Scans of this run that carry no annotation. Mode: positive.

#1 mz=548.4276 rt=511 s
mass | Abundance
----- | -----
115.1110 | 153
117.0894 | 111
173.1517 | 225
231.1936 | 133
539.9108 | 652
540.4139 | 442
540.9147 | 216
542.3892 | 302
542.8896 | 204
548.4252 | 1000

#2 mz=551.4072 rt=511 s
mass | Abundance
----- | -----
173.1516 | 159
539.9127 | 221
540.4116 | 395
540.9168 | 193
542.3892 | 180
542.8907 | 309
548.4255 | 474
548.9252 | 575
549.4273 | 277
551.4026 | 1000

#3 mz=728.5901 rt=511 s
mass | Abundance
----- | -----
227.1259 | 51
309.1886 | 51
337.1020 | 86
341.3405 | 60
365.1340 | 63
453.2427 | 62
459.2782 | 53
711.5601 | 95
712.5646 | 74
728.5839 | 1000

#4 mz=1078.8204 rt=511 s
mass | Abundance
----- | -----
99.0827 | 45
165.9190 | 48
231.1947 | 48
247.1842 | 48
294.2101 | 43
365.1340 | 45
396.8157 | 52
506.4306 | 52
1076.7607 | 45
1078.8171 | 1000

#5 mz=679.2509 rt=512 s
mass | Abundance
----- | -----
231.1975 | 30
337.1029 | 578
338.1043 | 157
339.1070 | 58
365.1340 | 1000
366.1373 | 297
367.1378 | 77
676.6158 | 34
677.4647 | 37

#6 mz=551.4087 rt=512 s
mass | Abundance
----- | -----
173.1527 | 301
539.9116 | 410
540.4158 | 574
540.9146 | 216
542.3918 | 448
542.8915 | 305
548.4261 | 455
548.9246 | 594
549.4269 | 208
551.4036 | 1000

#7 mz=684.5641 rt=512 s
mass | Abundance
----- | -----
133.0841 | 66
341.3340 | 90
365.1326 | 98
366.1398 | 59
367.1348 | 63
385.3512 | 59
652.4810 | 59
667.5364 | 259
668.5378 | 115
684.5602 | 1000

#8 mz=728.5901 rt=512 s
mass | Abundance
----- | -----
201.1626 | 163
271.1636 | 122
300.2736 | 110
309.1928 | 114
337.1044 | 543
338.1033 | 229
365.1330 | 278
383.2389 | 118
725.6008 | 171
728.5831 | 1000

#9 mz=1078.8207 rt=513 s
mass | Abundance
----- | -----
107.9650 | 79
151.0730 | 86
186.9951 | 72
215.1352 | 79
217.1931 | 72
245.0633 | 90
289.2355 | 76
465.3630 | 90
1066.7198 | 76
1078.8185 | 1000

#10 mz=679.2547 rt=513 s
mass | Abundance
----- | -----
214.1420 | 39
284.2612 | 36
337.1024 | 697
338.1066 | 68
339.1072 | 36
365.1345 | 1000
366.1355 | 337
367.1369 | 49
598.2741 | 35
676.4744 | 53

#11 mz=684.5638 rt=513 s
mass | Abundance
----- | -----
133.0851 | 116
177.1111 | 56
213.1117 | 53
265.1622 | 53
338.1138 | 76
365.1315 | 48
366.1348 | 112
667.5328 | 253
668.5340 | 114
684.5598 | 1000

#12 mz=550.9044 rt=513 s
mass | Abundance
----- | -----
173.1531 | 196
269.7148 | 118
298.7357 | 134
539.9129 | 367
540.4117 | 415
540.9093 | 182
542.3904 | 299
548.4210 | 671
548.9268 | 401
550.9014 | 1000

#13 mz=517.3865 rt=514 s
mass | Abundance
----- | -----
105.0324 | 148
130.0755 | 78
177.0926 | 151
178.0939 | 159
233.1090 | 81
237.0625 | 74
261.9359 | 81
514.4056 | 92
515.3655 | 140
517.3829 | 1000

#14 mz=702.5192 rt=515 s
mass | Abundance
----- | -----
107.0827 | 99
126.0975 | 99
163.0713 | 246
206.1132 | 92
213.1104 | 107
224.0557 | 92
355.3120 | 110
365.1339 | 1000
700.4720 | 114
700.6061 | 96

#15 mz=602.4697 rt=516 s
mass | Abundance
----- | -----
183.1411 | 539
214.1566 | 264
246.1476 | 253
268.1828 | 286
271.2488 | 253
365.1386 | 1000
412.4319 | 297
465.3107 | 264
600.4498 | 308
602.4725 | 693

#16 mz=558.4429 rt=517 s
mass | Abundance
----- | -----
93.0428 | 142
130.0756 | 183
243.1777 | 142
251.9362 | 201
269.1312 | 166
323.7782 | 142
495.8340 | 148
520.3638 | 166
556.4597 | 225
558.4400 | 1000

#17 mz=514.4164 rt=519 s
mass | Abundance
----- | -----
105.0326 | 446
129.9871 | 198
177.0893 | 475
178.0939 | 198
195.1374 | 257
209.1110 | 218
210.1200 | 208
458.8157 | 218
499.4306 | 238
514.4161 | 1000

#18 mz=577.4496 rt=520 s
mass | Abundance
----- | -----
117.0898 | 114
173.1530 | 166
337.1004 | 126
365.1315 | 190
568.9342 | 550
569.4384 | 290
569.9362 | 125
571.4091 | 144
571.9125 | 128
577.4457 | 1000

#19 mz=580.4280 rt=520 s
mass | Abundance
----- | -----
115.1118 | 119
568.9330 | 315
569.4307 | 311
569.9383 | 129
571.4069 | 356
571.9122 | 186
577.4467 | 497
577.9477 | 489
578.4502 | 546
580.4260 | 1000

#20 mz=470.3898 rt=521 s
mass | Abundance
----- | -----
107.9692 | 229
181.0217 | 169
229.1344 | 161
240.2322 | 203
284.9842 | 169
289.2727 | 178
303.1469 | 161
375.3441 | 161
433.4089 | 195
470.3897 | 1000

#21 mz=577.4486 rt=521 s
mass | Abundance
----- | -----
115.1110 | 98
173.1521 | 174
233.1739 | 76
269.7186 | 64
568.9337 | 535
569.4351 | 363
569.9344 | 109
571.4117 | 186
571.9134 | 175
577.4456 | 1000

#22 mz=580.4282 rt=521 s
mass | Abundance
----- | -----
173.1524 | 233
568.9366 | 389
569.4359 | 406
570.4313 | 136
571.4094 | 226
571.9095 | 178
577.4456 | 726
577.9494 | 596
578.4504 | 384
580.4256 | 1000

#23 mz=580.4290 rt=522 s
mass | Abundance
----- | -----
173.1521 | 181
231.1935 | 120
568.9312 | 190
569.4340 | 215
571.4091 | 129
571.9128 | 104
577.4449 | 454
577.9462 | 586
578.4507 | 331
580.4242 | 1000

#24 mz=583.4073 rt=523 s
mass | Abundance
----- | -----
115.1110 | 139
173.1527 | 291
214.1552 | 129
243.1761 | 221
572.4173 | 206
579.9237 | 728
580.4254 | 1000
580.9277 | 827
581.4278 | 312
583.4068 | 601

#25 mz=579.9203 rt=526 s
mass | Abundance
----- | -----
115.1099 | 80
173.1510 | 149
568.9324 | 385
569.4320 | 152
569.9379 | 92
571.4119 | 147
571.9135 | 134
577.4459 | 438
577.9462 | 424
579.9249 | 1000

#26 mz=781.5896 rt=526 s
mass | Abundance
----- | -----
117.0943 | 85
325.2466 | 77
337.1003 | 99
349.2634 | 71
364.1015 | 71
365.1351 | 1000
366.1376 | 319
469.3345 | 71
778.4442 | 80
781.5909 | 687

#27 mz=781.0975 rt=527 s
mass | Abundance
----- | -----
115.1115 | 78
175.1330 | 76
233.1757 | 133
337.1021 | 111
338.1105 | 81
365.1346 | 1000
366.1386 | 135
447.2879 | 70
777.6294 | 81
781.0956 | 458

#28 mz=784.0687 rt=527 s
mass | Abundance
----- | -----
117.0896 | 92
173.1518 | 131
337.1040 | 98
365.1345 | 1000
366.1351 | 428
780.5891 | 288
781.0892 | 457
781.5870 | 229
782.0886 | 237
784.0675 | 288

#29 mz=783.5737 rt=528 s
mass | Abundance
----- | -----
117.0892 | 122
173.1526 | 152
233.1724 | 93
337.1043 | 157
365.1339 | 1000
366.1373 | 396
780.5930 | 320
781.0901 | 374
781.5922 | 296
783.5724 | 263

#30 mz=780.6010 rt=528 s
mass | Abundance
----- | -----
115.1114 | 92
173.1534 | 249
231.1924 | 80
283.2616 | 94
337.1031 | 119
365.1331 | 1000
366.1389 | 133
772.0593 | 82
778.5778 | 66
780.5919 | 559

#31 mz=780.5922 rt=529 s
mass | Abundance
----- | -----
115.1102 | 102
117.0871 | 107
173.1506 | 63
231.1929 | 85
233.1768 | 49
337.0993 | 57
365.1352 | 1000
366.1382 | 276
778.5635 | 54
780.5923 | 714

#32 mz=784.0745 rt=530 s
mass | Abundance
----- | -----
117.0890 | 105
233.1746 | 135
365.1339 | 1000
366.1380 | 308
367.1368 | 144
780.5900 | 284
781.0905 | 565
781.5849 | 430
782.0893 | 354
784.0715 | 360

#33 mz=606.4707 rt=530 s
mass | Abundance
----- | -----
256.2365 | 148
261.1069 | 221
267.1576 | 145
365.1338 | 498
597.9537 | 141
598.4518 | 129
598.9480 | 125
600.4324 | 240
603.4188 | 167
606.4672 | 1000

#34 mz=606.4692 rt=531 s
mass | Abundance
----- | -----
173.1520 | 83
231.1929 | 53
298.7430 | 59
365.1369 | 118
597.9529 | 99
598.4551 | 262
598.9583 | 52
600.4310 | 132
600.9340 | 59
606.4659 | 1000

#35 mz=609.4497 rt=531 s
mass | Abundance
----- | -----
115.1104 | 153
173.1540 | 160
423.3559 | 439
597.9523 | 168
598.4571 | 188
600.4305 | 215
606.4678 | 1000
606.9695 | 860
607.4701 | 240
609.4457 | 924

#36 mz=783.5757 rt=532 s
mass | Abundance
----- | -----
115.1104 | 145
117.0926 | 104
173.1536 | 195
365.1337 | 924
366.1371 | 261
780.5913 | 565
781.0972 | 1000
781.4957 | 83
781.5923 | 245
783.5698 | 641

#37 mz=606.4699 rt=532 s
mass | Abundance
----- | -----
115.1120 | 55
173.1538 | 67
231.1932 | 57
365.1321 | 59
597.9531 | 219
598.4529 | 181
598.9543 | 57
600.4330 | 86
600.9312 | 77
606.4679 | 1000

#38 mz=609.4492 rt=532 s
mass | Abundance
----- | -----
115.1123 | 167
173.1509 | 265
423.3599 | 605
424.3630 | 218
597.9552 | 299
598.4538 | 469
606.4675 | 943
606.9683 | 783
607.4700 | 473
609.4472 | 1000

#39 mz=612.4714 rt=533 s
mass | Abundance
----- | -----
115.1101 | 219
173.1531 | 307
185.1336 | 203
214.1550 | 321
243.1742 | 260
295.2280 | 153
423.3610 | 1000
424.3667 | 277
600.9324 | 153
609.4484 | 203

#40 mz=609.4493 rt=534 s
mass | Abundance
----- | -----
115.1114 | 124
173.1528 | 237
423.3593 | 130
597.9541 | 260
598.4548 | 204
598.9578 | 151
606.4679 | 639
606.9680 | 584
607.4700 | 292
609.4474 | 1000

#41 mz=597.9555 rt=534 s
mass | Abundance
----- | -----
115.1128 | 438
117.0921 | 273
173.1514 | 811
231.1946 | 506
251.1833 | 217
269.7160 | 313
272.7008 | 221
298.7383 | 253
327.7609 | 185
597.9528 | 1000

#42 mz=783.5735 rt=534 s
mass | Abundance
----- | -----
115.1101 | 127
173.1528 | 217
175.1297 | 193
231.1945 | 177
365.1349 | 789
366.1378 | 267
780.5947 | 675
781.0985 | 1000
781.5983 | 463
783.5728 | 629

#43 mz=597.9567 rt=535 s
mass | Abundance
----- | -----
115.1116 | 165
117.0886 | 163
173.1526 | 756
231.1918 | 202
233.1710 | 171
269.7185 | 270
270.2195 | 147
289.2406 | 190
298.7363 | 292
597.9506 | 1000

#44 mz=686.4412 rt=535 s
mass | Abundance
----- | -----
115.0796 | 285
207.1394 | 220
247.1719 | 312
367.1505 | 229
449.8871 | 239
611.4175 | 312
652.5001 | 220
665.4652 | 376
666.4579 | 220
686.4376 | 1000

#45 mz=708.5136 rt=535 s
mass | Abundance
----- | -----
327.0746 | 58
365.1353 | 1000
366.1382 | 247
367.1358 | 57
383.1375 | 54
439.1999 | 93
440.2115 | 49
495.2586 | 46
663.4514 | 110
708.5073 | 124

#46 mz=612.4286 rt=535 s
mass | Abundance
----- | -----
115.1107 | 78
173.1513 | 115
301.2144 | 50
600.4330 | 74
600.9377 | 84
608.9456 | 643
609.4459 | 1000
609.9481 | 713
610.4501 | 149
612.4246 | 463

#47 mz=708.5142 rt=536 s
mass | Abundance
----- | -----
327.0753 | 56
365.1348 | 1000
366.1374 | 240
383.1390 | 70
439.2050 | 85
440.2021 | 37
495.2711 | 55
663.4494 | 141
664.4547 | 59
708.5098 | 113

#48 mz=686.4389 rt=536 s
mass | Abundance
----- | -----
186.1236 | 137
195.0320 | 116
311.3012 | 133
317.1691 | 133
331.8847 | 124
359.2582 | 158
665.4509 | 191
683.5764 | 112
683.9871 | 141
686.4377 | 1000

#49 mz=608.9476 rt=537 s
mass | Abundance
----- | -----
115.1103 | 86
173.1518 | 102
597.9543 | 213
598.4551 | 120
598.9565 | 63
600.4327 | 74
600.9332 | 60
606.4675 | 573
606.9683 | 582
608.9451 | 1000

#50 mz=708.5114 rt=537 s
mass | Abundance
----- | -----
327.0761 | 76
365.1345 | 1000
366.1376 | 256
367.1412 | 53
383.1399 | 82
439.2014 | 93
495.2646 | 58
663.4510 | 136
664.4545 | 52
708.5125 | 92

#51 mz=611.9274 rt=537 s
mass | Abundance
----- | -----
115.1114 | 108
173.1520 | 68
243.1754 | 65
600.4329 | 158
600.9330 | 65
601.4319 | 84
608.9439 | 813
609.4443 | 1000
609.9486 | 312
611.9238 | 683

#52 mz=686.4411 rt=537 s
mass | Abundance
----- | -----
153.0909 | 95
309.2751 | 161
396.4041 | 106
441.2029 | 99
517.3867 | 106
665.4593 | 142
666.4575 | 113
683.5855 | 179
684.5112 | 113
686.4374 | 1000

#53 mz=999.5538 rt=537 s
mass | Abundance
----- | -----
101.0616 | 31
233.1728 | 46
335.8916 | 30
337.1024 | 1000
338.1067 | 249
365.1418 | 57
685.4347 | 288
686.4364 | 74
687.4229 | 34
999.5534 | 47

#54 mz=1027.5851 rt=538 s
mass | Abundance
----- | -----
365.1362 | 1000
366.1380 | 237
367.1428 | 45
496.2639 | 42
664.4553 | 48
685.4326 | 109
686.4268 | 56
1027.5808 | 66

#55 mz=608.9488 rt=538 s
mass | Abundance
----- | -----
115.1100 | 57
173.1530 | 134
597.9528 | 182
598.4561 | 125
598.9547 | 70
600.4321 | 73
600.9334 | 56
606.4677 | 636
606.9686 | 626
608.9446 | 1000

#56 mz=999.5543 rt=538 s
mass | Abundance
----- | -----
110.1054 | 39
335.1829 | 48
337.1030 | 1000
338.1056 | 289
429.2965 | 43
665.4478 | 39
685.4408 | 230
686.4272 | 135
687.4445 | 61
999.5571 | 62

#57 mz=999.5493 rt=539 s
mass | Abundance
----- | -----
157.0795 | 37
270.2153 | 37
337.1022 | 1000
338.1043 | 206
430.2734 | 52
433.3347 | 39
620.7987 | 39
685.4420 | 114
686.4424 | 128
930.6571 | 37

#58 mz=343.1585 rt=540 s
mass | Abundance
----- | -----
105.0322 | 423
106.0351 | 117
135.0425 | 78
163.0728 | 1000
164.0797 | 62
191.0690 | 46
267.2591 | 75
285.1219 | 65
307.1861 | 72
341.2693 | 91

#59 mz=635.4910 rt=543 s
mass | Abundance
----- | -----
115.1109 | 199
117.0894 | 148
173.1539 | 155
337.1039 | 283
338.1115 | 226
626.9733 | 175
627.4775 | 125
632.4799 | 138
633.4512 | 151
635.4872 | 1000

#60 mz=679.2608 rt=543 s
mass | Abundance
----- | -----
327.0758 | 144
337.1023 | 493
338.1050 | 135
365.1342 | 1000
366.1378 | 273
383.1395 | 102
384.1406 | 56
439.1986 | 126
663.4503 | 239
664.4545 | 115

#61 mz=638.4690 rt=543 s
mass | Abundance
----- | -----
115.1135 | 189
173.1531 | 328
337.1023 | 294
626.9658 | 210
627.4720 | 374
630.4304 | 244
635.4874 | 844
635.9878 | 781
636.4859 | 769
638.4673 | 1000

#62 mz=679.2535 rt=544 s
mass | Abundance
----- | -----
327.0751 | 43
337.1028 | 520
338.1076 | 131
365.1353 | 1000
366.1376 | 288
367.1431 | 46
383.1393 | 52
439.2029 | 67
663.4456 | 150
664.4520 | 59

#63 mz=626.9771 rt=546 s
mass | Abundance
----- | -----
173.1523 | 516
175.1316 | 139
231.1942 | 267
269.7197 | 205
298.7421 | 167
327.7588 | 164
328.2660 | 128
463.3602 | 132
623.4416 | 128
626.9750 | 1000

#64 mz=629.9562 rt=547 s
mass | Abundance
----- | -----
115.1105 | 275
117.0913 | 326
173.1516 | 602
231.1944 | 411
269.7196 | 326
272.1952 | 424
626.9767 | 941
627.4722 | 1000
627.9725 | 462
629.9566 | 487

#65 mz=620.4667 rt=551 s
mass | Abundance
----- | -----
270.2282 | 87
281.1343 | 135
297.2257 | 93
309.2769 | 101
365.1344 | 197
617.2933 | 87
617.4550 | 194
618.2981 | 101
618.4632 | 110
620.4644 | 1000

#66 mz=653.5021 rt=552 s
mass | Abundance
----- | -----
198.1260 | 44
309.1748 | 55
337.1040 | 1000
338.1084 | 393
343.2239 | 62
361.2451 | 80
362.2365 | 52
371.2360 | 65
379.2565 | 55
653.4944 | 199

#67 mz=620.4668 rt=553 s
mass | Abundance
----- | -----
173.1500 | 145
194.1196 | 103
250.2037 | 103
321.2041 | 111
365.1328 | 141
366.1330 | 115
612.9620 | 111
618.1384 | 107
618.4368 | 141
620.4598 | 1000

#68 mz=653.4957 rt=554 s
mass | Abundance
----- | -----
125.0549 | 47
186.1263 | 42
214.1539 | 42
337.1039 | 1000
338.1076 | 189
339.1072 | 72
371.2405 | 51
613.4297 | 39
651.5314 | 53
653.4905 | 125

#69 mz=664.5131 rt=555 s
mass | Abundance
----- | -----
115.1127 | 193
173.1544 | 119
233.1780 | 172
327.7674 | 112
365.1352 | 161
366.1396 | 112
395.3739 | 98
655.9904 | 438
656.5031 | 309
664.5074 | 1000

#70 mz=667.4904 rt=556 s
mass | Abundance
----- | -----
115.1094 | 112
173.1533 | 153
231.1944 | 159
233.1707 | 95
655.9957 | 189
656.4954 | 180
664.5073 | 1000
665.0126 | 902
665.5112 | 839
667.4879 | 761

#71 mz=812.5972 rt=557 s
mass | Abundance
----- | -----
173.1512 | 284
283.2618 | 264
365.1371 | 233
423.8391 | 167
809.5021 | 183
809.5439 | 173
809.6129 | 594
810.1106 | 1000
810.6137 | 701
812.5907 | 726

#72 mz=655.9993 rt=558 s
mass | Abundance
----- | -----
115.1102 | 234
117.0900 | 229
173.1522 | 644
231.1929 | 341
269.7174 | 234
298.7387 | 273
337.1001 | 294
338.1098 | 291
339.1066 | 282
655.9964 | 1000

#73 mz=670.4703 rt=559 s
mass | Abundance
----- | -----
115.1098 | 31
173.1515 | 37
365.1401 | 31
658.4713 | 39
658.9756 | 31
666.9878 | 776
667.4880 | 1000
667.9901 | 553
668.4902 | 141
670.4662 | 309

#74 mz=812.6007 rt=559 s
mass | Abundance
----- | -----
115.1121 | 197
173.1512 | 201
283.2579 | 307
365.1384 | 201
808.6857 | 205
809.6116 | 771
810.1137 | 1000
810.6172 | 791
811.0728 | 172
812.5971 | 783

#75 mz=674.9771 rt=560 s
mass | Abundance
----- | -----
173.1515 | 43
283.2620 | 84
337.1021 | 588
338.1057 | 46
365.1343 | 1000
366.1342 | 80
671.4618 | 68
671.4945 | 74
672.4758 | 48
674.9773 | 130

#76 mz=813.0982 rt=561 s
mass | Abundance
----- | -----
115.1120 | 150
173.1522 | 456
174.1497 | 137
270.2285 | 111
283.2652 | 212
284.2657 | 120
365.1328 | 137
809.6091 | 495
810.1148 | 1000
810.6190 | 853

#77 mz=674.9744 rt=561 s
mass | Abundance
----- | -----
283.2622 | 81
337.1031 | 818
365.1350 | 1000
366.1364 | 73
670.9753 | 51
671.4730 | 78
671.9716 | 33
672.4714 | 54
672.5110 | 34
674.9767 | 97

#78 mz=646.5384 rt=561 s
mass | Abundance
----- | -----
107.9666 | 166
115.1122 | 257
173.1535 | 208
175.1350 | 125
231.1905 | 193
337.1038 | 1000
365.1338 | 132
643.4348 | 128
643.4996 | 208
644.4656 | 219

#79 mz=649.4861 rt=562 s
mass | Abundance
----- | -----
173.1521 | 38
231.1913 | 35
307.1519 | 33
337.1034 | 1000
338.1068 | 341
649.4840 | 109

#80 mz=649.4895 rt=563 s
mass | Abundance
----- | -----
117.0902 | 37
173.1494 | 42
233.1718 | 37
337.1032 | 1000
338.1060 | 264
339.2486 | 37
365.1314 | 42
647.4952 | 31
647.5397 | 36
649.4846 | 160

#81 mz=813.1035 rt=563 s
mass | Abundance
----- | -----
115.1100 | 224
173.1545 | 239
175.1303 | 170
233.1864 | 154
809.6126 | 996
809.6900 | 379
810.1146 | 1000
810.6198 | 676
811.1200 | 270
813.0920 | 958

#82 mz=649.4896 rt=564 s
mass | Abundance
----- | -----
337.1029 | 1000
338.1039 | 147
339.1075 | 49
366.1439 | 32
647.4749 | 32
649.4817 | 158

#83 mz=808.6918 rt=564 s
mass | Abundance
----- | -----
173.1509 | 561
175.1275 | 311
231.1958 | 333
269.7176 | 467
283.2595 | 1000
289.2338 | 317
365.1364 | 383
801.6011 | 283
803.5792 | 306
808.6891 | 772

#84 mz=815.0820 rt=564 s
mass | Abundance
----- | -----
115.1105 | 187
365.1335 | 295
366.1375 | 191
811.1306 | 266
811.6220 | 249
812.0922 | 867
812.5935 | 876
813.0945 | 929
813.3029 | 145
815.0709 | 1000

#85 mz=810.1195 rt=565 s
mass | Abundance
----- | -----
117.0885 | 113
173.1505 | 152
231.1927 | 162
283.2620 | 530
284.2660 | 146
289.2397 | 73
365.1328 | 154
369.2584 | 73
469.3217 | 69
810.1158 | 1000

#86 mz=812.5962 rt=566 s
mass | Abundance
----- | -----
117.0921 | 160
231.1957 | 152
283.2614 | 401
284.2656 | 157
808.6788 | 149
809.6143 | 967
809.6917 | 202
810.1142 | 820
810.6105 | 514
812.5915 | 1000

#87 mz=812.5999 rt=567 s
mass | Abundance
----- | -----
173.1534 | 140
231.1910 | 159
283.2607 | 280
365.1383 | 156
808.6837 | 140
809.6132 | 507
809.6821 | 129
810.1171 | 1000
810.6115 | 690
812.5966 | 764

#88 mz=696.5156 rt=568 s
mass | Abundance
----- | -----
115.1093 | 142
173.1532 | 132
175.1300 | 121
369.2610 | 117
685.0181 | 130
685.5140 | 166
693.5322 | 1000
694.0308 | 856
694.5312 | 378
696.5090 | 896

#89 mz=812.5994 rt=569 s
mass | Abundance
----- | -----
115.1086 | 259
173.1522 | 186
283.2615 | 208
728.5344 | 139
808.6879 | 180
809.6161 | 577
809.6916 | 290
810.1140 | 1000
810.6125 | 476
812.5949 | 719

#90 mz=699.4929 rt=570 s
mass | Abundance
----- | -----
99.0808 | 50
115.1107 | 63
163.0749 | 51
173.1493 | 67
309.2812 | 106
696.0079 | 524
696.5098 | 1000
697.0115 | 312
697.5161 | 151
699.4871 | 217

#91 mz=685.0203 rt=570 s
mass | Abundance
----- | -----
173.1527 | 483
231.1962 | 278
270.2184 | 284
298.7406 | 267
365.1316 | 335
366.1367 | 426
367.1400 | 738
681.8442 | 335
683.5071 | 403
685.0151 | 1000

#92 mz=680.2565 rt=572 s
mass | Abundance
----- | -----
231.1939 | 40
337.1036 | 551
338.1059 | 145
339.1032 | 34
365.1341 | 1000
366.1371 | 248
367.1432 | 43
678.4983 | 39

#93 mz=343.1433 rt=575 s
mass | Abundance
----- | -----
102.9834 | 46
105.0325 | 394
106.0336 | 46
145.0952 | 46
163.0742 | 1000
164.0757 | 112
190.8922 | 48
209.1471 | 50
327.0778 | 75
341.2629 | 89

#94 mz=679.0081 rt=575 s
mass | Abundance
----- | -----
337.1036 | 507
338.1080 | 116
365.1349 | 1000
366.1380 | 248
679.0098 | 53

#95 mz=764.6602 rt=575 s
mass | Abundance
----- | -----
121.0959 | 93
183.2164 | 97
251.1479 | 97
283.2595 | 1000
284.2631 | 194
307.2605 | 108
761.2556 | 101
762.0127 | 104
762.6283 | 104
764.6561 | 690

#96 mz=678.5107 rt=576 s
mass | Abundance
----- | -----
337.1037 | 462
338.1062 | 87
365.1353 | 1000
366.1381 | 211
678.5071 | 76

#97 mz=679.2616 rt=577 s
mass | Abundance
----- | -----
283.2631 | 36
337.1033 | 522
338.1059 | 109
365.1357 | 1000
366.1382 | 259
367.1412 | 51

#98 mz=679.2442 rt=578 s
mass | Abundance
----- | -----
337.1034 | 398
338.1060 | 72
365.1349 | 1000
366.1386 | 219

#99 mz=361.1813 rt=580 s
mass | Abundance
----- | -----
105.0323 | 355
106.0361 | 56
163.0738 | 1000
164.0782 | 125

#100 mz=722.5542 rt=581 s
mass | Abundance
----- | -----
115.1108 | 147
117.0917 | 123
173.1479 | 108
244.1618 | 81
283.2592 | 551
342.7733 | 105
381.1099 | 254
658.4709 | 87
720.6303 | 569
722.5514 | 1000

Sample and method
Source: Homo sapiens
Instrument: maXis
Material: skin swab
Data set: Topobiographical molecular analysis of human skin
